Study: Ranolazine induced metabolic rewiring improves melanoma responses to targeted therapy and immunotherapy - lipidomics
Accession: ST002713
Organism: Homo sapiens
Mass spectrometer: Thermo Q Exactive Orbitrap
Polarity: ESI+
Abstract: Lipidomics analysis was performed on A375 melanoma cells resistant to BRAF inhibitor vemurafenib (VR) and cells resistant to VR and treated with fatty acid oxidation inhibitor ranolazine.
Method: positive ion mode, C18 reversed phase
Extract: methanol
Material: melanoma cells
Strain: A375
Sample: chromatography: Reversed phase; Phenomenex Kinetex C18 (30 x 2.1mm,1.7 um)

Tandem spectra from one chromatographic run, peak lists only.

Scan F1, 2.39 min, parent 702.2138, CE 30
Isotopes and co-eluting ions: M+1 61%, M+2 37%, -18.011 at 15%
[73.0474,62%]
[92.1003,60%]
[92.1054,58%]
[133.1510,49%]
[299.0600,67%]
[326.0698,59%]
[355.0711,100%]
[359.0292,65%]

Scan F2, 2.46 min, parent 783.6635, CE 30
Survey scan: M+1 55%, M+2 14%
[59.0613,100%]
[90.9261,11%]
[92.1051,23%]
[96.1120,9%]
[165.9439,9%]
[221.0679,11%]
[681.9355,12%]

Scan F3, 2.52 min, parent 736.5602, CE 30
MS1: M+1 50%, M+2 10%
[92.1025,9%]
[184.0736,100%]

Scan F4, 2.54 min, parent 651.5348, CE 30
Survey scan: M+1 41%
[57.0707,67%]
[59.0613,100%]
[67.0551,46%]
[71.0864,80%]
[81.0708,65%]
[92.1009,70%]
[92.1068,48%]
[95.0861,75%]
[109.1015,56%]
[119.0859,52%]

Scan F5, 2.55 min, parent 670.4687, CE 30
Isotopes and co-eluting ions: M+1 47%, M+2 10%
[59.0613,97%]
[71.9877,53%]
[74.0973,79%]
[91.0549,100%]
[95.0859,57%]
[440.7231,54%]
[448.3602,52%]

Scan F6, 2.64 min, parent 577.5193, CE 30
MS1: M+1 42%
[57.0708,69%]
[69.0707,64%]
[71.0864,64%]
[81.0706,72%]
[83.0863,55%]
[92.1021,52%]
[95.0861,100%]
[97.1017,50%]
[109.1018,54%]
[577.5164,75%]

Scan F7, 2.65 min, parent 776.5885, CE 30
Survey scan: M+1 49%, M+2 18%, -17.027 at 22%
[86.0972,6%]
[92.1024,9%]
[184.0735,100%]
[591.5334,6%]

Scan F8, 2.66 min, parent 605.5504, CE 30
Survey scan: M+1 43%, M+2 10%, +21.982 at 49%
[57.0709,72%]
[69.0707,62%]
[71.0864,66%]
[81.0707,70%]
[83.0863,62%]
[85.1019,45%]
[95.0861,100%]
[97.1018,50%]
[109.1017,67%]
[605.5499,91%]

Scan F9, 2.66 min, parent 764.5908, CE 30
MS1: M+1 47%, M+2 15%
[86.0970,4%]
[184.0735,100%]

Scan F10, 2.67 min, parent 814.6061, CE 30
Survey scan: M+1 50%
[184.0735,100%]
[629.5449,6%]

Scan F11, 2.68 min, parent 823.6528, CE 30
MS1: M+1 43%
[86.0972,5%]
[92.1043,9%]
[184.0735,100%]
[706.5472,4%]

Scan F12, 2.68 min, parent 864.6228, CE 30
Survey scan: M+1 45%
[86.0972,6%]
[92.1015,8%]
[184.0735,100%]

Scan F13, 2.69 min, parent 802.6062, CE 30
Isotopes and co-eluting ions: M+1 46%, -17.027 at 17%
[92.1052,16%]
[184.0735,100%]
[219.1748,19%]
[220.1772,11%]
[391.9765,5%]

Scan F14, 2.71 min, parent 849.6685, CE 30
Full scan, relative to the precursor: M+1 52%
[86.0973,5%]
[92.1028,8%]
[184.0735,100%]

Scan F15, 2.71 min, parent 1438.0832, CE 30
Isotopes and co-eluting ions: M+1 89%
[125.0001,5%]
[184.0735,100%]

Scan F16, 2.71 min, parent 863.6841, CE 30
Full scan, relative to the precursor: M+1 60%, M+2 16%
[92.1024,16%]
[184.0735,100%]

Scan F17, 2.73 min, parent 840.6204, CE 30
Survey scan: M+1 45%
[86.0972,6%]
[184.0735,100%]

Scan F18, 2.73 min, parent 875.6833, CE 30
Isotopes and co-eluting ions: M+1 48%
[86.0973,7%]
[184.0735,100%]

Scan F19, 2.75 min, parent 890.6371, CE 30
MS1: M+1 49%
[86.0970,7%]
[92.1043,4%]
[184.0735,100%]

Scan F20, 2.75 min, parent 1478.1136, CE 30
[113.0123,6%]
[154.8141,5%]
[184.0734,100%]
[198.0887,5%]
[395.8490,6%]
[418.4409,5%]
[453.8387,5%]
[1207.1520,6%]
[1212.5847,6%]

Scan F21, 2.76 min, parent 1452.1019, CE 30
[114.0081,11%]
[184.0735,100%]
[224.0192,13%]
[404.3057,13%]
[644.1821,10%]

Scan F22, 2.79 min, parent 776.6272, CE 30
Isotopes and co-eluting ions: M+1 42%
[86.0972,6%]
[92.1027,10%]
[184.0735,100%]

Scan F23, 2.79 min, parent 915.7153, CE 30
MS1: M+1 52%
[75.0862,8%]
[92.1004,19%]
[92.1066,12%]
[184.0735,100%]
[433.0903,7%]
[570.9458,7%]

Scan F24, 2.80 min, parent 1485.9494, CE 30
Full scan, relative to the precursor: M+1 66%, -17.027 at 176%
[126.0554,29%]
[144.0654,36%]
[150.1178,29%]
[184.0737,100%]
[186.0770,37%]
[204.0871,81%]
[264.2686,67%]
[357.1929,28%]
[472.2299,29%]
[780.1631,35%]

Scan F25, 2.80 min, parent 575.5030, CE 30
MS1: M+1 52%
[53.0700,58%]
[81.0706,71%]
[83.0865,100%]
[121.1021,71%]
[361.1818,70%]
[410.9524,80%]

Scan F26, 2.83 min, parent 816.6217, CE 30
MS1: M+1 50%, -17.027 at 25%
[86.0972,5%]
[92.1051,5%]
[184.0735,100%]

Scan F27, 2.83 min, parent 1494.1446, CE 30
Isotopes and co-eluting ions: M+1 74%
[125.0003,5%]
[184.0735,100%]

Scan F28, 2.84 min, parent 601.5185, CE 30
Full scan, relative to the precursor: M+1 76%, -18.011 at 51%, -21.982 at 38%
[73.9258,46%]
[92.1036,100%]
[104.9232,55%]
[480.4356,58%]

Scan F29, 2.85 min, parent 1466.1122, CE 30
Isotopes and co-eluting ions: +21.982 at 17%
[105.0754,5%]
[184.0735,100%]
[516.8146,5%]
[608.6440,6%]
[655.4417,7%]
[722.8196,5%]
[1105.0500,6%]

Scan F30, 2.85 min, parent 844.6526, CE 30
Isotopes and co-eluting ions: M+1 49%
[86.0972,5%]
[184.0735,100%]

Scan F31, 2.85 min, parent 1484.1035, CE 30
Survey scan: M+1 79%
[184.0735,100%]

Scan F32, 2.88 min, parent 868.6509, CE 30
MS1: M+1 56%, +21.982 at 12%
[86.0970,8%]
[92.1025,11%]
[184.0734,100%]

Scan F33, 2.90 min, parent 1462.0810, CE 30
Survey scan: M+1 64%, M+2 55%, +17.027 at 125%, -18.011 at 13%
[175.8533,17%]
[184.0733,100%]
[577.5181,30%]
[603.5333,41%]
[638.4844,15%]
[749.7149,18%]
[751.4824,18%]
[1138.4769,16%]
[1178.3231,22%]
[1283.5127,17%]

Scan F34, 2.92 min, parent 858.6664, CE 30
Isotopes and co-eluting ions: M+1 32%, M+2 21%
[72.1055,5%]
[86.0969,7%]
[88.0955,5%]
[184.0735,100%]
[220.0588,5%]
[508.8752,6%]
[627.0775,8%]
[657.1158,5%]
[753.9667,6%]

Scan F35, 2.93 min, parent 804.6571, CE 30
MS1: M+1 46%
[86.0971,6%]
[184.0735,100%]

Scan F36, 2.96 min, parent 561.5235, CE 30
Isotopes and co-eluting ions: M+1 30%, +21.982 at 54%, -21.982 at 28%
[68.7711,64%]
[83.0863,100%]
[99.5547,70%]
[168.3598,69%]
[204.3440,71%]
[228.7568,75%]

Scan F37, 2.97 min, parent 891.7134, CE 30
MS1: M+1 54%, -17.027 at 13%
[92.0999,6%]
[92.1058,8%]
[184.0736,100%]

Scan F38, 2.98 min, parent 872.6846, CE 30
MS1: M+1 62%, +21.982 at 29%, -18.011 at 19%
[86.0970,7%]
[184.0735,100%]

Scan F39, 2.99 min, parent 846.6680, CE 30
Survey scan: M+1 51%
[86.0971,6%]
[184.0735,100%]

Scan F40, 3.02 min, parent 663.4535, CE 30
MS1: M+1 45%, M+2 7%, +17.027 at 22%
[55.0298,4%]
[57.0708,6%]
[327.0787,5%]
[383.1412,19%]
[439.2036,52%]
[495.2663,100%]
[551.3290,41%]
[607.3926,11%]

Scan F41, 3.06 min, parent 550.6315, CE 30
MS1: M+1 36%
[52.8947,6%]
[92.1010,22%]
[121.0389,9%]
[211.0103,7%]
[301.3373,8%]
[550.6281,100%]

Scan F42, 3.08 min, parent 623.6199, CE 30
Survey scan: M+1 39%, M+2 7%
[59.0613,100%]

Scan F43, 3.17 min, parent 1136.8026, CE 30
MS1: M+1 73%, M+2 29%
[130.1568,8%]
[174.9430,7%]
[192.9456,7%]
[264.2685,100%]
[282.2787,10%]
[311.9976,7%]
[347.2320,7%]
[463.2153,8%]
[632.6328,10%]
[1057.0020,8%]

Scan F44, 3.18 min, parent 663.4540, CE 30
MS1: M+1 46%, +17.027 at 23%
[57.0709,8%]
[92.1042,4%]
[383.1396,18%]
[439.2038,47%]
[495.2663,100%]
[551.3290,39%]
[607.3937,9%]

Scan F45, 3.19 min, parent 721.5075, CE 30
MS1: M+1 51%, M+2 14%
[59.0614,100%]
[92.1020,9%]
[184.0739,21%]

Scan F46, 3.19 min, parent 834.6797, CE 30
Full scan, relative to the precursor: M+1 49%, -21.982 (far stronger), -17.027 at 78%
[68.9298,3%]
[184.0734,21%]
[376.8207,3%]
[430.8464,4%]
[619.1459,4%]
[643.2847,4%]
[693.2716,4%]
[773.9016,4%]
[800.2623,4%]
[834.6792,100%]

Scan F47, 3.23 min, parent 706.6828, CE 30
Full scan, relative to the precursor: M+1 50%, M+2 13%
[59.0614,100%]
[86.0969,4%]
[92.1031,23%]
[184.0736,40%]

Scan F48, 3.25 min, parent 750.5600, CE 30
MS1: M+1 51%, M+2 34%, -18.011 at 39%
[88.1128,100%]
[92.1018,5%]

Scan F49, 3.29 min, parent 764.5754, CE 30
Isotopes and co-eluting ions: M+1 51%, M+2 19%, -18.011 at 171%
[60.0816,4%]
[92.1050,8%]
[102.1284,100%]
[184.0739,8%]

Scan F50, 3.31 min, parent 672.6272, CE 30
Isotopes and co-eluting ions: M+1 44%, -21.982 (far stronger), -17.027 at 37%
[88.1128,15%]
[92.1018,49%]
[92.1072,22%]
[134.8519,15%]
[164.9009,15%]
[246.0297,15%]
[433.1608,16%]
[479.7134,16%]
[589.5527,18%]
[672.6232,100%]

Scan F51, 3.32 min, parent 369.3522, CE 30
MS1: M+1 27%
[57.0708,44%]
[71.0864,36%]
[81.0710,44%]
[95.0862,57%]
[109.1016,50%]
[147.1169,58%]
[149.1329,39%]
[161.1322,48%]
[189.1637,36%]
[369.3493,100%]

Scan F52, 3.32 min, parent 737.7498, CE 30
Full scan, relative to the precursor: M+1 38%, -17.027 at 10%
[74.0974,14%]
[88.1130,100%]
[312.2816,15%]
[608.9868,15%]

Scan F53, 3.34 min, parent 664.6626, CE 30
[86.9025,8%]
[96.8805,8%]
[252.2696,9%]
[264.2688,100%]
[278.2848,17%]
[439.2050,10%]
[440.2061,17%]
[495.2642,18%]
[496.2687,51%]
[552.3309,17%]

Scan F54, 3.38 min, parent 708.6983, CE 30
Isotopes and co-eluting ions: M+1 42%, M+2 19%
[53.0796,12%]
[55.0108,14%]
[59.0614,100%]
[67.1011,13%]
[102.9126,17%]
[103.0713,15%]
[140.0258,15%]
[496.8118,17%]
[620.5106,20%]

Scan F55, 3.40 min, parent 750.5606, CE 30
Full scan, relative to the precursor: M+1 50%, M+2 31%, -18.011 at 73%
[88.1129,100%]
[92.1015,14%]
[400.7837,4%]

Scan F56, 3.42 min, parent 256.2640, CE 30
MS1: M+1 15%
[92.1020,18%]
[98.9470,11%]
[111.8762,11%]
[157.8318,12%]
[256.2628,100%]

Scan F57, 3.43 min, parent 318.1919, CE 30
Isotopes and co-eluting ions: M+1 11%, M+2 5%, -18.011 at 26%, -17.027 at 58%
[92.1043,100%]
[94.9648,52%]
[97.0651,80%]
[195.8479,47%]

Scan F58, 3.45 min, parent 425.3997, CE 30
[61.0676,32%]
[71.0866,54%]
[92.1007,100%]
[352.7655,46%]
[425.4045,53%]

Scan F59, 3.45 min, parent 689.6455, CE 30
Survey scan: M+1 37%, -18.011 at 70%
[71.0866,82%]
[257.2187,92%]
[395.9616,95%]
[404.2063,100%]
[446.9683,91%]

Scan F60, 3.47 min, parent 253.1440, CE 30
[83.0865,44%]
[91.0627,39%]
[92.1030,93%]
[95.0861,59%]
[109.1016,100%]
[123.0803,63%]
[137.0973,54%]
[161.9975,42%]
[195.1024,46%]

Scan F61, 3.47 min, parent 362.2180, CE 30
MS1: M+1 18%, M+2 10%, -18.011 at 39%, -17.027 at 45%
[59.3604,71%]
[76.5035,61%]
[97.0652,100%]
[115.4598,71%]
[123.0807,82%]
[141.3174,65%]
[162.1070,67%]
[169.4113,67%]
[221.5709,72%]

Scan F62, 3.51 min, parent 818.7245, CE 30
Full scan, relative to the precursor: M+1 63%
[71.0862,58%]
[81.0708,93%]
[83.0862,69%]
[95.0861,81%]
[97.1017,71%]
[109.1018,69%]
[184.0736,100%]
[519.4437,57%]
[521.4551,57%]
[547.4653,58%]

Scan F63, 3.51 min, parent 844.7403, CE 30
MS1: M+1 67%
[81.0708,63%]
[83.0865,47%]
[95.0862,60%]
[97.1022,43%]
[109.1015,35%]
[135.1166,37%]
[184.0739,100%]
[318.1774,36%]
[393.8196,41%]
[573.4783,43%]

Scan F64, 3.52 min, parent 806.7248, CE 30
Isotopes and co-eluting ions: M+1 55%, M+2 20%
[85.1018,53%]
[88.1126,52%]
[184.0736,100%]
[285.2844,44%]
[535.1049,45%]
[570.1669,56%]

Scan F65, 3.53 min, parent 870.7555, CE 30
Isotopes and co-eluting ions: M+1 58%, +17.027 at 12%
[81.0708,92%]
[91.0549,51%]
[92.1039,73%]
[93.0705,44%]
[95.0862,100%]
[109.1021,44%]
[184.0738,40%]
[523.4756,57%]
[759.4092,44%]
[851.5305,40%]

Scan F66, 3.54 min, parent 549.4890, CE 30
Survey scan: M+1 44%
[59.0613,50%]
[69.0709,48%]
[71.0863,42%]
[83.0862,44%]
[85.1018,47%]
[92.1003,100%]
[92.1066,98%]
[95.0860,63%]
[109.1014,47%]
[549.4844,89%]

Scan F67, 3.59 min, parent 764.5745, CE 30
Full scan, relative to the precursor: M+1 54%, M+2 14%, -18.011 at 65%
[92.0997,4%]
[92.1046,5%]
[102.1283,100%]

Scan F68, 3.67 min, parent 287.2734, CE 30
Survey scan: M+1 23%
[95.0861,31%]
[105.0705,23%]
[121.1012,26%]
[123.1176,23%]
[133.1017,28%]
[135.1172,25%]
[147.1173,36%]
[161.1327,31%]
[175.1485,40%]
[287.2729,100%]

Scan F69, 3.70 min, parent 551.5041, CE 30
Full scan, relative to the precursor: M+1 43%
[57.0708,84%]
[69.0707,53%]
[71.0864,100%]
[81.0706,72%]
[85.1019,77%]
[88.1128,63%]
[92.1029,54%]
[95.0863,67%]
[97.1021,53%]
[551.4991,64%]

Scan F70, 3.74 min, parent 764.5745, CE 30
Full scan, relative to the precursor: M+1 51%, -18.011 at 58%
[60.2993,4%]
[64.3273,4%]
[77.8413,4%]
[80.4082,4%]
[84.5574,5%]
[92.1034,5%]
[102.1282,100%]
[137.4060,5%]
[153.5863,5%]
[167.3724,6%]

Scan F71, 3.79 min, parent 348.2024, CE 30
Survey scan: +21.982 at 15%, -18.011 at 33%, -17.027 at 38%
[92.1036,100%]
[97.0652,48%]
[100.8504,36%]
[109.0654,61%]
[113.0605,36%]
[149.8523,38%]
[169.0864,91%]
[318.9325,40%]

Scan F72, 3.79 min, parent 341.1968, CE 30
[55.0552,58%]
[57.0708,65%]
[81.0708,61%]
[83.0865,76%]
[92.1018,57%]
[95.0862,100%]
[97.0653,75%]
[109.1021,69%]
[137.0963,85%]
[173.0971,81%]

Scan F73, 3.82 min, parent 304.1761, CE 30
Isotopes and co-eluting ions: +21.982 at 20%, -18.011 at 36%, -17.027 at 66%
[110.8761,79%]
[110.9867,78%]
[179.1063,86%]
[240.8229,100%]

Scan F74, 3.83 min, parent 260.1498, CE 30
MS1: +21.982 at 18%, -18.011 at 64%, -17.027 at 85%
[66.4377,60%]
[74.2785,71%]
[97.0655,92%]
[116.7186,87%]
[120.5241,79%]
[123.0807,100%]

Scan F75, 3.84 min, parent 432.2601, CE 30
[50.0564,21%]
[88.1129,100%]
[92.1033,55%]
[131.1085,20%]
[215.9798,21%]
[231.7868,27%]
[298.6802,24%]

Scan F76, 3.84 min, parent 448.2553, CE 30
[70.4750,27%]
[74.2872,39%]
[77.3455,33%]
[88.1128,100%]
[96.2398,32%]
[120.4791,36%]
[121.5468,32%]
[151.0522,35%]
[209.1158,30%]

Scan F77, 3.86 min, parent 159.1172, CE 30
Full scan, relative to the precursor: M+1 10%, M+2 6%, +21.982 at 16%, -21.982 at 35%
[74.0608,10%]
[98.9847,18%]
[99.0447,25%]
[99.0811,18%]
[113.0601,10%]
[118.1231,17%]
[120.9047,8%]
[131.0847,16%]
[144.0941,12%]
[159.1171,100%]

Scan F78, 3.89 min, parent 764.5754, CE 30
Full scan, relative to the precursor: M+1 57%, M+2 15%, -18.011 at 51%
[60.0820,5%]
[69.9057,4%]
[102.1283,100%]
[113.8810,5%]
[199.1959,6%]
[202.8300,6%]
[353.8087,6%]
[580.5244,6%]

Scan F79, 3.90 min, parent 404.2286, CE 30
[88.1129,100%]
[92.1034,75%]
[110.8410,31%]
[257.3245,32%]
[305.7899,34%]

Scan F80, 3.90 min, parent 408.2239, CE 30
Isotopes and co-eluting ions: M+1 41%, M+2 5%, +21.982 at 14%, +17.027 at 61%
[92.1038,85%]
[97.0655,77%]
[101.0602,100%]
[235.8279,75%]

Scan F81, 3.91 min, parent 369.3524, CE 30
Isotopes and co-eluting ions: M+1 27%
[83.0863,56%]
[92.1021,65%]
[95.0863,44%]
[109.1020,46%]
[135.1171,51%]
[147.1169,84%]
[149.1328,38%]
[161.1321,45%]
[348.8786,46%]
[369.3514,100%]

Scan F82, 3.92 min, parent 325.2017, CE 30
[67.0186,73%]
[121.1013,79%]
[123.0808,100%]
[169.0857,81%]
[317.0542,85%]

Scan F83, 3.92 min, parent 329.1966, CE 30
[92.1042,100%]
[98.9852,94%]
[102.1281,75%]
[112.9143,78%]
[177.1107,98%]
[201.2162,77%]
[225.0677,81%]
[231.2806,87%]
[249.7361,84%]

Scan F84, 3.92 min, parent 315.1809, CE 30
[65.9080,44%]
[72.0408,39%]
[88.1128,100%]
[111.0446,41%]
[125.0589,40%]
[282.9585,43%]

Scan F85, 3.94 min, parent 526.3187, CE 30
[88.1127,100%]
[92.1005,62%]
[92.1056,48%]
[102.1279,59%]
[120.9177,30%]
[135.0809,82%]
[182.2241,31%]
[209.1167,93%]
[316.0622,33%]

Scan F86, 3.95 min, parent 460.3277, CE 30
[62.0597,18%]
[88.1129,100%]
[102.1283,44%]
[207.9939,23%]

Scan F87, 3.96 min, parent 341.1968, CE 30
[57.0708,57%]
[69.0709,58%]
[97.0654,73%]
[109.1018,87%]
[115.0761,52%]
[123.0807,100%]
[123.1169,59%]
[139.0759,50%]
[139.1566,58%]
[173.0970,75%]

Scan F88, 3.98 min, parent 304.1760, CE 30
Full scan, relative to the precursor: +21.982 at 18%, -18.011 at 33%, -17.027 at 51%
[60.0795,66%]
[101.0603,100%]
[152.9007,89%]
[171.1924,87%]
[194.1606,73%]

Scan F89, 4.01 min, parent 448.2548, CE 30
[88.1128,100%]
[92.1021,52%]
[97.0659,27%]
[169.0854,29%]
[203.8731,28%]
[338.8985,27%]

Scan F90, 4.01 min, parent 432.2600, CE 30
[88.1129,100%]
[103.9934,18%]
[128.0953,22%]
[153.9504,18%]

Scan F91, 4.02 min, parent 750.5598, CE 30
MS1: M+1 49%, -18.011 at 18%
[75.1402,4%]
[88.1128,100%]
[90.6431,4%]
[337.6158,5%]
[562.1237,4%]

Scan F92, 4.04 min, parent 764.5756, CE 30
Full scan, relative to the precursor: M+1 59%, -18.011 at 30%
[72.0008,5%]
[82.9268,6%]
[92.1016,7%]
[102.1283,100%]
[153.9378,6%]
[413.0040,6%]
[463.9927,6%]
[501.6528,7%]
[576.6445,6%]

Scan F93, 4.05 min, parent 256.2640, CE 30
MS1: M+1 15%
[59.0339,9%]
[125.8662,14%]
[127.1581,10%]
[162.0300,10%]
[256.2634,100%]

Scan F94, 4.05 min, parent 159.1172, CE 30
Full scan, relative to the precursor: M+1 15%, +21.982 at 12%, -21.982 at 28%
[81.0708,11%]
[99.0448,18%]
[99.0811,23%]
[118.1230,26%]
[131.0861,12%]
[144.0929,14%]
[159.1172,100%]

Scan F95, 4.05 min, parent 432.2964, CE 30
[88.1128,100%]
[102.1285,26%]
[211.8037,22%]
[282.9496,21%]

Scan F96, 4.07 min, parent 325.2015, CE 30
[92.1038,86%]
[95.0860,65%]
[109.1018,52%]
[113.0601,76%]
[123.0809,100%]
[210.9100,54%]
[219.9246,52%]

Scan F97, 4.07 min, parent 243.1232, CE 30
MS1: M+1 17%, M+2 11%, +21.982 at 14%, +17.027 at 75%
[51.9195,27%]
[88.0913,31%]
[92.1022,49%]
[95.0863,50%]
[97.0655,100%]
[101.0592,32%]
[109.9417,33%]
[115.0753,47%]
[140.1568,31%]
[165.0902,40%]

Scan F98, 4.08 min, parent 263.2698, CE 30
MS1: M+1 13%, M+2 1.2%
[132.1386,100%]
[146.1540,8%]

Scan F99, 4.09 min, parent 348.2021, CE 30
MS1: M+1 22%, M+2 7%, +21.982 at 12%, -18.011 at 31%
[92.0348,57%]
[92.1007,78%]
[107.0492,56%]
[169.0861,100%]
[173.1571,56%]
[227.1482,67%]
[266.2161,66%]

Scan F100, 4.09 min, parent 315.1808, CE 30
[55.9099,35%]
[88.1129,100%]
[92.1021,74%]
[201.9232,46%]

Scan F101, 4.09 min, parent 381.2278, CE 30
[92.1000,73%]
[92.1050,100%]
[95.0500,76%]
[97.0649,65%]
[109.1014,59%]
[356.2273,59%]
[359.2549,66%]

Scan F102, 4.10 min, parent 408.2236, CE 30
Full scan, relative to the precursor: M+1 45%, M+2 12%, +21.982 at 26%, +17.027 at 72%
[59.9591,38%]
[92.1041,100%]
[302.1698,56%]
[395.2971,56%]

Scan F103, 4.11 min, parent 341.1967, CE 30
[57.0710,50%]
[109.0651,100%]
[109.1007,68%]
[120.0593,69%]
[224.0011,69%]
[244.2963,64%]
[272.7600,64%]
[299.0602,72%]
[320.2325,72%]

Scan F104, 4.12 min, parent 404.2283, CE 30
[64.9705,31%]
[88.1129,100%]
[91.0662,38%]
[92.1017,46%]
[102.1280,39%]
[337.2688,35%]

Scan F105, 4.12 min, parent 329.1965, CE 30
[61.6979,61%]
[98.1702,65%]
[102.1283,100%]
[111.0812,65%]
[114.2946,70%]
[124.3760,69%]
[136.2452,62%]
[235.8255,77%]

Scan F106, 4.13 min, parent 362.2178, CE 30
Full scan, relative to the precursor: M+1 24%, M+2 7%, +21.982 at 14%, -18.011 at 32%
[75.0753,87%]
[75.9327,81%]
[92.1016,100%]
[146.9605,85%]
[273.1158,90%]

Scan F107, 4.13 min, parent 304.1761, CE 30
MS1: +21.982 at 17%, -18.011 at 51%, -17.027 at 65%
[92.1038,100%]
[121.1006,75%]
[142.9516,72%]
[266.8757,82%]

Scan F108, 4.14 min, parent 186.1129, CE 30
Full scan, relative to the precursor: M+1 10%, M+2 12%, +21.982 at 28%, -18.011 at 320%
[92.1008,79%]
[92.1057,100%]
[109.0645,58%]
[123.0803,79%]
[126.0909,80%]
[168.1019,60%]
[168.1381,59%]
[186.1119,89%]

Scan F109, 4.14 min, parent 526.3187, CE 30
[59.9069,31%]
[84.0990,39%]
[88.1127,83%]
[92.1024,100%]
[116.9285,36%]
[135.0804,94%]
[175.2277,35%]
[209.1176,51%]
[251.1633,47%]
[258.2455,43%]

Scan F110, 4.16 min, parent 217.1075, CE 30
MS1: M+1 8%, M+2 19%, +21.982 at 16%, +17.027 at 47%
[111.0448,76%]
[114.0918,49%]
[129.9825,30%]
[155.0707,98%]
[165.9265,36%]
[173.0811,100%]
[217.1061,66%]

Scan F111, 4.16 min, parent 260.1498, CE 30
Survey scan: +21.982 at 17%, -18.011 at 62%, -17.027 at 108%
[55.3446,52%]
[65.3487,57%]
[81.8072,49%]
[92.1038,100%]
[94.7485,49%]
[113.8121,52%]
[152.2646,54%]
[170.6137,51%]
[201.0845,74%]
[246.4135,64%]

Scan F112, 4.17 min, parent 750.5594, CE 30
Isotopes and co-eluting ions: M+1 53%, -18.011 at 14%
[62.4356,5%]
[63.8325,4%]
[81.6531,5%]
[88.1128,100%]
[109.6570,5%]
[111.8964,6%]
[133.1216,5%]
[170.6629,5%]

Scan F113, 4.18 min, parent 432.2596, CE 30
[88.1128,100%]
[92.1014,32%]
[102.1281,26%]
[159.9875,25%]

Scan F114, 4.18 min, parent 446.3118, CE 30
[88.1128,100%]
[102.1284,29%]
[239.9959,25%]
[282.9373,31%]
[378.0352,30%]

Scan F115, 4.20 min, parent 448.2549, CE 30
[54.4582,19%]
[81.8619,33%]
[88.1127,100%]
[91.5959,26%]
[108.8793,32%]
[142.6803,26%]
[155.3858,25%]
[164.4628,28%]
[209.1174,42%]
[230.4133,26%]

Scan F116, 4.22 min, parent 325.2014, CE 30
[61.0148,47%]
[69.0708,55%]
[97.0655,63%]
[109.1017,63%]
[113.0600,93%]
[121.1021,58%]
[123.0807,100%]
[183.2309,54%]
[233.8662,54%]
[284.2933,73%]

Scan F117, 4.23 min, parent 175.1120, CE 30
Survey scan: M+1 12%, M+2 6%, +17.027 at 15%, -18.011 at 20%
[84.0788,12%]
[89.1166,12%]
[89.8767,13%]
[91.0551,18%]
[115.0502,20%]
[119.0862,31%]
[133.1015,31%]
[147.1169,15%]
[157.1015,23%]
[175.1119,100%]

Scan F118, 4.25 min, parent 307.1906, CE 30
[92.1038,98%]
[123.0810,75%]
[137.1557,79%]
[282.9469,100%]
